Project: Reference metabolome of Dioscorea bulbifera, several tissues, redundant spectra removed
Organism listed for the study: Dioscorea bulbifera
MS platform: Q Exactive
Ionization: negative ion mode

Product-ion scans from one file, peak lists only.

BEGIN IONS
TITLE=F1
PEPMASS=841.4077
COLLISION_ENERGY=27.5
59.013 100
71.013 44
72.992 6
73.028 11
83.012 8
85.028 19
87.008 6
89.023 16
95.013 8
97.028 6
101.023 20
113.023 27
119.034 5
125.023 18
143.034 6
161.044 5
345.302 8
489.344 10
507.354 11
633.385 31
634.385 7
651.396 65
652.401 11
669.405 20
693.408 21
711.416 39
712.420 9
753.425 5
END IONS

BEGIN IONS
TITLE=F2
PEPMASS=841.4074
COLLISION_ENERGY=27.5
59.013 100
71.013 54
73.028 10
83.013 8
85.028 24
87.008 7
89.023 20
95.012 6
99.008 5
101.023 27
113.023 29
119.034 8
124.016 4
125.023 10
143.034 5
161.045 5
345.302 5
489.343 8
633.386 27
634.392 5
651.396 50
652.398 10
669.407 16
693.407 31
694.410 7
711.417 38
712.423 8
753.427 8
END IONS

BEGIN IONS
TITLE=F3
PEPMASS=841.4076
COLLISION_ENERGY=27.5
59.013 100
71.013 39
73.028 9
83.013 10
85.028 21
87.007 6
89.023 10
95.013 6
97.028 5
101.023 20
113.023 24
125.023 11
143.034 6
161.045 4
345.301 5
489.342 8
507.356 7
633.385 39
634.389 7
651.396 67
652.401 11
669.406 15
670.408 4
693.405 22
694.410 5
711.416 27
712.421 4
END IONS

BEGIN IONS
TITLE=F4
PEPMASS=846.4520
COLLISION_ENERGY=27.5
61.987 100
171.102 8
293.212 8
294.216 6
END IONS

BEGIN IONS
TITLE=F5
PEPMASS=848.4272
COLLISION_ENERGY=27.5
61.987 100
END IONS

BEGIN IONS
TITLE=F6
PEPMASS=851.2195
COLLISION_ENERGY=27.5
97.028 5
109.028 18
121.029 5
123.044 14
125.023 44
133.029 5
137.023 17
149.023 7
151.039 10
161.024 7
161.060 5
164.011 14
165.018 6
175.040 7
179.034 8
187.039 7
203.071 10
205.050 7
245.082 16
271.062 13
273.077 7
289.072 100
290.077 9
407.079 16
425.088 7
435.109 22
543.131 5
561.141 22
END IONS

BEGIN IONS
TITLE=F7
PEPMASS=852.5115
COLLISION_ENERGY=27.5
61.987 100
END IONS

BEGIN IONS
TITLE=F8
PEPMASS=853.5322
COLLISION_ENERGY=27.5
71.013 5
84.020 4
89.023 4
97.065 7
101.023 5
171.102 16
193.123 10
195.138 7
223.134 5
225.149 15
243.160 8
253.093 31
275.201 5
293.212 89
294.216 7
341.233 100
342.237 9
577.323 4
617.442 7
END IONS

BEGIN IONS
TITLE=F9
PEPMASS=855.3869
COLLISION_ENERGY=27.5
71.013 89
72.992 10
73.028 21
83.013 12
85.028 48
87.008 16
89.023 49
95.013 11
101.023 51
113.023 58
119.034 15
125.023 23
143.034 8
161.045 8
173.045 8
485.311 7
503.321 24
521.333 8
647.364 78
648.369 11
665.375 100
666.383 17
683.385 16
707.386 37
708.392 7
725.394 36
726.401 10
767.400 8
END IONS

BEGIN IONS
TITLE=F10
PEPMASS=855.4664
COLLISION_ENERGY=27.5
61.987 27
62.075 19
71.013 23
74.035 16
85.028 19
96.959 56
98.955 20
116.927 21
154.085 22
167.845 19
235.079 22
253.092 27
277.217 100
278.220 47
279.225 28
289.181 38
293.214 39
307.191 41
357.228 60
358.232 56
359.231 23
519.536 21
855.472 79
END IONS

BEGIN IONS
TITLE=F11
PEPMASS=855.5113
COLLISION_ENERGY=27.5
71.013 8
85.028 10
89.023 6
97.028 5
101.023 8
111.080 6
165.128 4
171.102 31
197.118 30
211.133 20
229.144 10
235.082 10
253.093 35
291.197 31
309.207 95
310.210 9
327.218 100
328.221 9
545.297 5
563.307 6
619.421 5
END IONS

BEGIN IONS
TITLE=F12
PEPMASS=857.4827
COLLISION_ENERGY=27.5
61.987 22
71.013 8
73.028 6
99.924 7
114.933 16
116.928 100
125.024 9
125.155 6
171.102 8
184.160 6
211.134 19
241.144 7
253.093 15
277.218 26
278.221 10
281.165 6
291.197 20
293.212 39
296.230 7
309.207 23
531.332 8
857.481 29
END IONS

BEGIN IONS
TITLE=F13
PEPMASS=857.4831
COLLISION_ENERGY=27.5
59.936 7
61.987 17
71.012 19
89.023 24
99.924 11
101.023 9
116.927 75
125.024 11
133.133 7
136.962 7
149.045 14
197.118 11
199.134 100
235.081 8
253.093 11
277.217 45
280.152 8
291.197 14
293.212 47
293.241 8
309.207 35
343.248 9
397.136 29
480.882 8
857.483 36
END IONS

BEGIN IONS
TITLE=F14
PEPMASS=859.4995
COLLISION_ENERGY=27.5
61.987 10
75.007 8
101.023 9
103.002 12
103.039 6
116.927 19
147.829 6
161.984 6
171.102 11
177.943 7
211.133 14
229.144 8
235.082 18
253.092 45
277.217 82
278.219 14
291.196 9
309.207 19
327.218 100
328.221 9
459.360 8
504.943 8
545.295 19
563.307 23
823.521 8
859.495 42
END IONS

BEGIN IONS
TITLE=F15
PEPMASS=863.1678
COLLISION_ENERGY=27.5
135.044 5
151.003 7
191.056 5
227.035 16
229.050 6
255.030 39
256.034 5
271.025 5
284.033 58
285.040 65
286.043 6
299.019 11
477.105 14
489.104 100
490.107 14
END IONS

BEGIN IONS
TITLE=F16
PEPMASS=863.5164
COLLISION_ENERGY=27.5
71.013 5
101.023 4
235.082 5
253.093 10
277.217 100
278.221 9
289.181 65
290.184 6
END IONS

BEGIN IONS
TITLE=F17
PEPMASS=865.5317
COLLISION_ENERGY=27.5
71.013 5
97.028 4
101.023 4
235.082 8
253.093 16
277.217 100
278.221 10
291.197 24
309.207 58
310.210 4
END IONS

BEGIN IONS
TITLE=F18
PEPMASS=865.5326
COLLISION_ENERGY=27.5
71.013 8
89.023 6
101.023 5
185.117 6
195.139 7
209.118 14
210.121 8
211.135 6
223.133 4
253.092 20
255.233 14
256.236 5
275.201 5
277.217 9
293.212 100
294.216 8
309.207 7
397.136 10
398.138 4
END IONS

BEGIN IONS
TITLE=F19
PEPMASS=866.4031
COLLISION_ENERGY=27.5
61.987 100
END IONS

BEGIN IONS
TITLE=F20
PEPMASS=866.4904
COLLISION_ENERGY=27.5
61.987 100
END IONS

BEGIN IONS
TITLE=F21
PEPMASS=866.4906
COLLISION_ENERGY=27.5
61.987 100
END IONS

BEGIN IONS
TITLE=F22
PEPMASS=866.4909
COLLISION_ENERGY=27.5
61.987 100
END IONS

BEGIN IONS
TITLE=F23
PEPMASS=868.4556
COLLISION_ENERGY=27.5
61.987 100
END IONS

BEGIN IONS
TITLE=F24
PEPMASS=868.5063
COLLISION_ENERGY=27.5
61.987 100
END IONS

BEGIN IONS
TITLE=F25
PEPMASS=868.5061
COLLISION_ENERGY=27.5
61.987 100
END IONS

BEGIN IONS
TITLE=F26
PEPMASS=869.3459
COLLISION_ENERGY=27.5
94.029 14
122.060 26
134.060 13
150.055 5
152.071 45
201.103 6
229.098 6
239.118 5
245.129 7
265.098 5
293.094 12
301.119 12
319.130 29
337.083 7
374.151 7
392.161 5
550.221 18
599.252 16
625.231 22
626.232 5
643.240 42
644.242 9
657.255 15
675.267 100
676.270 26
707.293 39
708.299 9
717.281 8
END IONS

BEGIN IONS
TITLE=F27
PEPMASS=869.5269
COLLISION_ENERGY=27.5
71.013 7
89.023 5
97.065 7
101.023 6
111.080 7
116.927 9
171.102 12
193.123 11
197.118 31
211.133 11
225.149 15
243.160 7
253.093 29
291.197 19
309.207 65
310.210 6
341.233 100
342.237 9
633.436 6
END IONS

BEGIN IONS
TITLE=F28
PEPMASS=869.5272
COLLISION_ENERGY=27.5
71.013 7
84.021 4
89.023 6
97.028 4
97.065 7
101.023 7
111.080 5
171.102 19
193.123 11
197.118 24
211.133 11
225.149 15
243.160 6
253.093 30
291.197 24
293.212 4
309.207 65
310.211 6
341.233 100
342.237 9
633.437 6
END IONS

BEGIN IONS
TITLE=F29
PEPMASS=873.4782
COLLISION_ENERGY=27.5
61.987 52
64.969 13
71.013 16
88.987 23
109.028 19
116.927 50
123.044 13
125.023 27
133.014 31
137.023 25
150.041 37
171.102 14
171.119 12
191.055 22
205.050 14
209.116 19
248.161 14
253.093 39
289.071 15
290.070 14
291.196 44
293.213 24
309.208 100
462.933 12
873.476 77
END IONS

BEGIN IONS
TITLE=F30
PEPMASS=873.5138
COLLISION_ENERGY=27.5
61.987 100
151.848 10
228.098 11
228.120 12
277.217 39
324.801 13
341.233 45
445.122 12
551.869 13
649.288 12
697.531 14
753.234 15
870.711 13
873.514 32
END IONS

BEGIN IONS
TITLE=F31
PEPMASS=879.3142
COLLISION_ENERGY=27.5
71.013 13
73.028 5
85.028 6
89.023 6
101.023 12
113.023 7
125.023 6
137.096 7
155.107 82
161.045 6
199.097 100
200.100 5
269.103 6
311.114 14
361.150 38
END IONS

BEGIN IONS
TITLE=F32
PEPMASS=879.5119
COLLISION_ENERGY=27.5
61.987 8
71.013 13
89.023 6
101.023 8
125.096 6
163.112 8
171.102 7
185.117 7
191.143 9
195.138 7
209.118 16
223.134 6
225.113 6
235.081 4
237.113 5
245.191 16
253.093 26
255.233 7
263.202 4
275.203 7
289.181 88
290.185 6
293.212 100
294.215 7
307.191 72
308.195 5
397.135 5
END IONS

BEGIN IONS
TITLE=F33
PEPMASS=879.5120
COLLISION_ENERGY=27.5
71.013 12
89.023 8
101.023 9
113.023 5
125.096 5
163.112 5
171.102 10
191.143 7
195.138 8
197.118 5
207.103 6
209.118 7
223.134 6
225.113 9
245.191 10
253.093 24
255.233 13
275.201 7
289.181 65
291.196 10
293.212 100
294.215 10
307.191 47
308.195 5
309.207 6
397.136 5
861.490 5
END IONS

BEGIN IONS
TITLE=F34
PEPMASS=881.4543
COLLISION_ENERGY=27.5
61.987 8
71.012 18
72.992 12
83.013 4
87.008 10
99.008 8
112.987 26
115.003 19
142.998 34
173.008 10
174.016 43
175.024 27
183.137 5
211.133 100
212.136 5
223.134 7
253.093 9
263.129 7
277.217 77
278.221 7
293.211 5
447.224 12
763.428 8
803.422 7
END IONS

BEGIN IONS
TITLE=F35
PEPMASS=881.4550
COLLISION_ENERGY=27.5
61.987 23
71.013 20
72.992 10
87.008 10
89.023 5
99.008 8
101.023 5
112.987 24
115.003 19
142.998 31
173.008 9
174.016 39
175.024 25
197.118 9
209.118 7
211.133 100
212.137 5
223.134 8
253.093 15
255.232 6
263.128 6
277.217 70
278.221 5
293.212 23
309.207 17
447.224 11
763.430 5
803.424 5
END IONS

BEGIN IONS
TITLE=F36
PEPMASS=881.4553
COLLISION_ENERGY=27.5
61.987 88
71.013 18
72.992 9
83.013 4
87.008 10
89.023 5
99.008 9
101.023 6
112.987 24
115.003 15
142.998 26
173.008 9
174.016 34
175.024 25
201.112 5
209.118 8
211.133 68
212.137 4
235.082 8
253.093 10
255.231 7
263.129 8
277.217 100
278.221 9
293.213 8
397.136 4
763.429 6
803.419 6
END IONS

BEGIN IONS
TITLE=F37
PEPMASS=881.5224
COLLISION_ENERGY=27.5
61.987 18
71.013 25
72.992 11
83.013 7
87.008 11
89.023 8
99.008 13
101.023 9
112.987 23
115.002 16
142.998 32
173.008 10
174.016 39
175.024 25
201.112 23
209.118 33
211.133 66
235.082 8
253.093 17
255.233 24
263.129 7
277.217 100
278.221 12
291.196 5
293.212 24
309.207 18
397.135 19
803.417 6
END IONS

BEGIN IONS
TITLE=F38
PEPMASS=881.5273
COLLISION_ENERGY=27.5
61.987 22
71.012 5
109.065 8
197.118 14
211.133 11
235.082 11
253.093 15
277.217 100
278.221 10
325.202 38
END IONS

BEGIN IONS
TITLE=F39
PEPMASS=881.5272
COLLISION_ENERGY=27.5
61.987 73
71.013 9
71.049 4
89.023 6
97.065 5
101.023 5
109.065 13
113.023 6
197.118 26
211.133 21
235.082 6
235.134 7
237.150 4
253.093 19
277.217 100
278.221 8
307.192 9
325.202 60
326.206 6
561.291 6
END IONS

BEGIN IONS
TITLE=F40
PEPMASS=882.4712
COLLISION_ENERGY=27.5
61.987 100
END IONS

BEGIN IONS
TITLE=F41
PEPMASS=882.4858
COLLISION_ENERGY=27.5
61.987 100
END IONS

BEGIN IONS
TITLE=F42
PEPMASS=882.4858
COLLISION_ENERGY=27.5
61.987 100
END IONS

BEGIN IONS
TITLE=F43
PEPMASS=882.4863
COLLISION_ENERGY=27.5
61.987 100
END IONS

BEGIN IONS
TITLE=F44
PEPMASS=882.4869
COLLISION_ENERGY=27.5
61.987 100
END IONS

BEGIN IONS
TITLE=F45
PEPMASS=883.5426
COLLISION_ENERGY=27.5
61.987 100
171.102 6
253.093 6
277.217 13
309.207 4
327.218 15
END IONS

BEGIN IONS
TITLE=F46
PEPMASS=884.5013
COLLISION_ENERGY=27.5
61.987 100
END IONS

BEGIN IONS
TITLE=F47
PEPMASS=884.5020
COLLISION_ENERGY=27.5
61.987 100
END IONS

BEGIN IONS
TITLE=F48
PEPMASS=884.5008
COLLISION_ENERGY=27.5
61.987 100
END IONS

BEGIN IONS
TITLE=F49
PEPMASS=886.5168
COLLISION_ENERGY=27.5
61.987 100
END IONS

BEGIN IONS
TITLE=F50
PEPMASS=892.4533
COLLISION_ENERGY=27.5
62.984 8
71.012 19
73.028 8
89.023 17
101.023 18
113.023 11
125.023 16
161.045 8
171.102 100
172.106 43
173.107 15
232.203 8
235.082 7
277.218 35
278.221 45
279.224 13
293.213 8
367.237 7
382.130 7
397.135 17
398.136 11
399.139 20
416.149 8
799.046 7
END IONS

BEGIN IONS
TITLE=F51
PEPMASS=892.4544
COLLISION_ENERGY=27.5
62.984 17
71.013 27
87.007 14
89.023 15
101.023 19
111.899 9
113.023 19
171.102 100
172.105 32
173.108 11
225.906 11
233.739 11
277.217 36
278.221 49
322.766 12
379.123 11
398.137 19
399.139 18
463.831 11
505.310 12
END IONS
